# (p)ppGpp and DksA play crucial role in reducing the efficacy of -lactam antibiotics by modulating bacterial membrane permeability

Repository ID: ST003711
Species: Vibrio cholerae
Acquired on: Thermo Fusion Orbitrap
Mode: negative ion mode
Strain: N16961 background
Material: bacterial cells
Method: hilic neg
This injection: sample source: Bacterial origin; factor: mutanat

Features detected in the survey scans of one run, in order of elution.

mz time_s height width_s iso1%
301.936 231 5.6e3 12 -
196.048 231 5.4e3 18 -
136.040 231 5.0e3 14 -
232.045 231 4.9e3 16 -
135.921 233 4.9e4 57 -
297.907 233 4.4e4 18 -
335.881 233 4.2e4 18 -
188.016 233 2.7e4 16 -
259.952 233 2.7e4 14 -
102.957 233 2.5e4 57 -
319.907 233 2.3e4 18 -
151.039 233 1.7e4 21 -
182.032 233 1.0e4 23 -
104.954 233 9.6e3 51 -
373.837 233 9.4e3 14 -
218.030 233 9.0e3 16 -
136.997 233 8.6e3 25 -
633.609 233 8.3e3 12 -
301.902 233 8.1e3 12 -
145.950 233 7.2e3 12 -
108.021 233 6.2e3 80 -
291.962 233 5.3e3 14 -
130.051 233 5.0e3 9 -
100.933 233 4.8e3 25 -
302.066 235 2.3e4 25 -
243.978 235 1.8e4 14 -
321.904 235 9.4e3 16 -
449.767 235 5.0e3 9 -
707.542 237 6.8e3 12 -
340.022 237 5.3e3 18 -
211.001 239 1.8e4 20 -
180.016 239 1.1e4 18 -
304.034 239 1.0e4 16 -
234.158 239 8.9e3 218 -
418.326 239 6.3e3 53 -
408.947 239 6.3e3 53 -
272.055 239 5.8e3 18 -
112.999 239 5.3e3 16 -
217.971 240 1.3e4 18 -
243.082 240 1.3e4 25 -
140.986 240 8.6e3 131 -
510.662 240 8.1e3 16 -
433.649 240 6.7e3 46 -
99.009 242 4.8e4 20 -
190.952 242 4.5e4 18 -
228.908 242 2.9e4 16 -
302.841 242 2.7e4 16 -
273.002 242 2.6e4 9 -
174.978 242 2.3e4 18 -
304.838 242 2.0e4 16 -
201.997 242 1.9e4 14 -
378.770 242 1.6e4 16 -
257.028 242 1.5e4 14 -
192.949 242 1.5e4 18 -
238.937 242 1.5e4 16 -
452.703 242 1.4e4 20 -
526.636 242 1.2e4 20 -
454.700 242 1.2e4 20 -
376.773 242 1.2e4 16 -
450.706 242 1.1e4 18 -
340.814 242 1.1e4 18 -
286.867 242 9.3e3 18 -
212.934 242 8.9e3 11 -
380.768 242 7.9e3 16 -
360.799 242 7.7e3 16 -
314.885 242 6.5e3 34 -
312.869 242 6.5e3 12 -
434.732 242 6.5e3 12 -
338.817 244 1.2e4 14 -
279.858 244 1.1e4 12 -
277.861 244 1.1e4 16 -
436.729 244 9.7e3 18 -
528.633 244 9.5e3 20 -
264.885 244 9.1e3 16 -
438.726 244 8.8e3 11 -
164.838 244 7.9e3 41 -
288.864 244 7.9e3 14 -
327.095 244 7.7e3 7 -
362.796 244 7.5e3 20 -
266.882 244 7.1e3 11 -
341.745 244 5.9e3 37 -
342.812 244 5.8e3 14 -
600.569 244 5.7e3 14 -
414.747 244 5.5e3 12 -
584.594 244 5.4e3 14 -
385.101 244 5.4e3 12 -
155.911 244 5.1e3 25 -
281.036 246 4.5e4 7 -
162.842 246 2.5e4 32 -
135.031 246 2.5e4 11 -
164.839 246 2.3e4 19 -
237.092 246 2.2e4 23 -
216.051 246 1.2e4 46 -
216.945 246 1.2e4 18 -
159.030 246 1.0e4 32 -
166.835 246 8.4e3 51 -
586.592 246 7.4e3 12 -
970.138 246 6.9e3 48 -
372.988 246 6.9e3 35 -
602.566 246 6.2e3 12 -
435.646 246 5.3e3 30 -
201.802 246 5.1e3 11 -
234.999 246 4.8e3 34 -
146.966 247 2.3e4 48 -
359.716 247 1.4e4 53 -
176.975 247 1.0e4 18 -
674.407 247 1.0e4 41 -
285.783 247 9.4e3 53 -
230.905 247 8.8e3 18 -
286.854 247 7.3e3 46 -
235.919 247 6.2e3 12 -
448.614 247 5.1e3 12 -
157.123 249 4.8e4 144 13
137.918 249 1.5e4 55 -
121.944 249 1.5e4 51 -
276.825 249 1.1e4 48 -
361.713 249 9.9e3 51 -
292.838 249 9.7e3 46 -
278.822 249 9.1e3 46 -
116.080 249 8.0e3 43 -
302.867 249 7.0e3 58 -
118.969 249 6.7e3 73 -
384.831 249 5.7e3 28 -
331.150 249 5.1e3 9 -
233.078 251 3.7e4 27 -
167.021 251 2.5e4 18 -
374.245 251 2.3e4 16 -
173.057 251 1.9e4 16 -
690.381 251 1.7e4 48 -
706.355 251 1.5e4 50 -
302.100 251 1.2e4 25 -
185.022 251 1.2e4 9 -
290.841 251 1.1e4 55 -
250.973 251 9.9e3 37 -
990.106 251 8.2e3 48 -
356.742 251 6.0e3 28 -
267.233 251 5.3e3 18 -
284.895 251 4.9e3 19 -
119.947 253 4.1e4 53 -
296.074 253 2.3e4 28 -
151.061 253 1.6e4 27 -
143.046 253 1.3e4 28 -
114.934 253 8.0e3 53 -
314.731 253 7.9e3 35 -
340.729 253 7.7e3 39 -
425.920 253 7.3e3 23 -
226.937 253 6.7e3 37 -
180.053 253 6.3e3 21 -
276.864 253 5.7e3 9 -
280.052 255 2.5e4 27 -
266.796 255 1.3e4 53 -
288.084 255 1.3e4 23 -
187.038 255 9.4e3 27 -
337.090 255 8.9e3 19 -
342.726 255 8.6e3 51 -
326.752 255 6.6e3 14 -
310.898 255 6.3e3 55 -
155.046 255 6.1e3 21 -
344.723 255 5.2e3 39 -
388.664 255 5.0e3 16 -
189.861 255 4.9e3 16 -
259.816 256 1.8e4 62 -
178.037 256 1.4e4 28 -
306.058 256 1.0e4 28 -
986.112 256 9.8e3 48 -
634.419 256 9.1e3 39 -
427.917 256 7.1e3 21 -
223.024 256 6.4e3 19 -
364.773 256 6.2e3 48 -
255.822 258 5.5e4 62 -
257.819 258 5.4e4 83 -
120.928 258 2.6e4 57 -
149.045 258 1.3e4 16 -
187.109 258 1.2e4 19 -
300.869 258 1.2e4 48 -
244.066 258 1.1e4 27 -
187.047 258 1.1e4 23 -
248.973 258 9.8e3 124 -
357.719 258 9.6e3 50 -
511.576 258 7.3e3 34 -
600.474 258 7.2e3 39 -
213.880 258 6.5e3 44 -
219.845 258 6.4e3 57 -
352.755 258 5.5e3 18 -
143.915 258 5.3e3 14 -
274.867 258 4.8e3 35 -
268.793 260 1.3e4 44 -
612.454 260 9.9e3 46 -
391.021 260 9.8e3 115 -
346.928 260 8.2e3 89 -
153.030 260 8.1e3 34 -
213.186 260 8.1e3 179 -
984.114 260 7.4e3 44 -
676.404 260 7.3e3 48 -
552.498 260 6.4e3 34 -
376.799 260 6.3e3 41 -
288.157 260 6.3e3 12 -
974.132 260 6.0e3 48 -
124.040 260 5.8e3 101 -
491.607 260 5.7e3 43 -
165.022 260 5.0e3 32 -
359.125 262 1.2e4 7 -
283.786 262 9.3e3 57 -
509.579 262 8.8e3 50 -
127.015 262 7.4e3 39 -
972.135 262 6.7e3 46 -
169.877 262 6.4e3 172 -
500.659 262 6.1e3 48 -
160.911 262 5.8e3 99 -
493.605 262 5.2e3 43 -
178.943 262 4.9e3 11 -
632.422 263 1.6e4 48 -
704.357 263 1.5e4 51 -
686.387 263 1.1e4 34 -
466.012 263 1.0e4 25 -
298.752 263 8.3e3 39 -
378.167 263 6.5e3 14 -
416.848 263 6.4e3 34 -
326.110 263 6.2e3 39 -
992.103 263 6.2e3 35 -
459.203 263 6.1e3 25 -
414.850 263 4.8e3 21 -
222.030 265 1.0e4 23 -
282.809 265 8.3e3 53 -
280.812 265 7.1e3 50 -
72.009 265 6.8e3 122 -
240.798 265 6.4e3 43 -
300.009 267 1.3e4 48 -
144.045 267 1.2e4 76 -
336.095 267 1.0e4 27 -
672.410 267 1.0e4 43 -
694.375 267 8.9e3 50 -
598.477 267 7.9e3 28 -
710.349 267 7.7e3 44 -
298.757 267 5.2e3 23 -
173.004 267 5.2e3 30 -
538.520 269 1.6e4 37 -
554.495 269 1.6e4 39 -
560.487 269 1.2e4 16 -
417.101 269 1.1e4 23 -
355.109 269 1.0e4 25 -
507.581 269 8.4e3 51 -
780.288 269 8.3e3 43 -
766.311 269 7.9e3 34 -
343.742 269 7.2e3 50 -
524.544 269 7.0e3 35 -
768.308 269 6.7e3 12 -
448.614 269 6.6e3 9 -
470.580 269 6.4e3 41 -
583.511 269 6.1e3 23 -
260.761 270 4.8e4 55 -
316.723 270 4.5e4 53 -
112.896 270 3.9e4 58 -
408.627 270 3.8e4 51 -
305.047 270 3.6e4 7 -
482.559 270 3.6e4 50 -
406.630 270 3.5e4 51 -
318.720 270 3.3e4 51 -
220.971 270 3.1e4 55 -
336.692 270 3.1e4 51 -
480.562 270 3.0e4 50 -
484.557 270 2.8e4 43 -
281.036 270 2.7e4 9 -
314.726 270 2.6e4 53 -
242.790 270 2.6e4 55 -
556.492 270 2.2e4 37 -
466.585 270 2.1e4 41 -
540.518 270 2.1e4 37 -
410.624 270 2.1e4 50 -
558.489 270 2.0e4 35 -
392.653 270 1.8e4 51 -
240.793 270 1.8e4 57 -
390.655 270 1.8e4 53 -
464.588 270 1.8e4 37 -
542.515 270 1.7e4 39 -
464.015 270 1.7e4 25 -
404.632 270 1.6e4 48 -
468.583 270 1.6e4 37 -
630.425 270 1.5e4 39 -
222.968 270 1.5e4 50 -
614.451 270 1.4e4 46 -
486.554 270 1.4e4 37 -
616.448 270 1.4e4 41 -
692.378 270 1.4e4 39 -
302.007 270 1.4e4 51 -
244.788 270 1.4e4 53 -
329.153 270 1.3e4 39 -
708.352 270 1.3e4 41 -
262.759 270 1.2e4 55 -
96.922 270 1.1e4 55 -
478.565 270 1.0e4 51 -
372.214 270 1.0e4 16 -
764.313 270 1.0e4 34 -
166.860 270 1.0e4 53 -
628.428 270 9.9e3 50 -
462.591 270 9.9e3 9 -
702.360 270 9.4e3 48 -
544.513 270 9.3e3 35 -
344.183 270 8.8e3 27 -
338.689 270 8.7e3 53 -
388.658 270 8.6e3 48 -
762.316 270 7.2e3 37 -
502.657 270 7.2e3 43 -
132.030 270 7.1e3 7 -
450.611 270 6.8e3 50 -
374.682 270 6.4e3 39 -
670.413 270 6.4e3 43 -
158.082 270 5.8e3 133 -
778.290 270 5.4e3 18 -
200.174 270 5.3e3 73 -
596.481 270 5.2e3 32 -
161.842 270 4.8e3 12 -
330.700 272 5.4e4 55 -
184.831 272 5.0e4 53 -
182.834 272 4.6e4 55 -
163.040 272 3.2e4 14 -
217.119 272 2.1e4 19 -
349.125 272 2.1e4 11 -
186.829 272 1.8e4 48 -
201.968 272 1.7e4 9 -
688.384 272 1.7e4 51 -
112.897 272 1.7e4 55 -
320.717 272 1.6e4 50 -
181.051 272 1.4e4 12 -
398.131 272 1.3e4 28 -
300.749 272 1.2e4 37 -
394.650 272 1.2e4 37 -
265.148 272 1.1e4 44 -
988.109 272 1.1e4 39 -
257.057 272 1.1e4 23 -
166.835 272 9.8e3 16 -
185.994 272 9.2e3 7 -
91.055 272 8.5e3 11 -
302.746 272 8.1e3 41 -
618.445 272 7.9e3 37 -
412.622 272 7.5e3 50 -
194.906 272 6.8e3 43 -
80.917 272 5.8e3 34 -
782.285 272 5.8e3 30 -
329.992 272 5.8e3 21 -
171.066 272 5.5e3 23 -
784.282 272 5.3e3 11 -
144.066 272 5.1e3 14 -
165.019 274 3.3e4 44 -
135.030 274 1.6e4 32 -
338.019 274 1.0e4 23 -
240.002 274 9.9e3 34 -
206.017 274 8.7e3 34 -
403.925 274 7.5e3 19 -
405.922 274 6.5e3 19 -
147.045 276 3.3e4 34 -
238.004 276 3.2e4 34 -
204.020 276 2.9e4 32 -
214.049 276 2.7e4 30 -
248.033 276 1.9e4 35 -
351.177 276 1.1e4 16 -
173.082 276 1.1e4 14 -
188.046 276 1.0e4 32 -
385.162 276 8.3e3 25 -
198.075 276 7.5e3 28 -
216.908 276 5.6e3 37 -
124.002 276 5.0e3 37 -
266.088 278 4.3e4 37 -
262.049 278 2.1e4 35 -
358.199 278 1.8e4 18 -
100.040 278 7.5e3 44 -
263.089 278 7.0e3 19 -
260.060 279 9.6e3 44 -
288.157 279 7.3e3 11 -
131.084 279 6.6e3 34 -
727.678 279 5.5e3 23 -
244.130 281 9.1e3 28 -
653.745 281 7.0e3 23 -
561.841 281 6.6e3 23 -
639.768 281 5.3e3 16 -
505.879 283 4.0e4 25 15
367.049 283 1.7e4 23 -
503.175 283 1.2e4 16 -
523.885 283 7.4e3 23 -
282.144 283 7.3e3 21 -
267.092 283 6.8e3 19 -
655.742 283 5.2e3 21 -
729.675 283 4.9e3 21 -
503.882 285 3.7e4 25 -
228.064 285 3.0e4 32 -
786.974 285 9.0e3 19 -
310.151 285 5.2e3 11 -
637.771 285 5.0e3 23 -
579.812 286 1.9e4 27 -
451.950 286 1.4e4 27 -
342.040 286 1.3e4 23 -
753.013 286 1.3e4 19 -
368.044 286 1.0e4 19 -
462.148 286 9.8e3 18 -
466.930 286 8.4e3 19 -
413.179 286 8.2e3 16 -
127.040 286 7.5e3 28 -
285.092 286 7.3e3 16 -
282.029 286 6.7e3 19 -
545.851 286 6.0e3 12 -
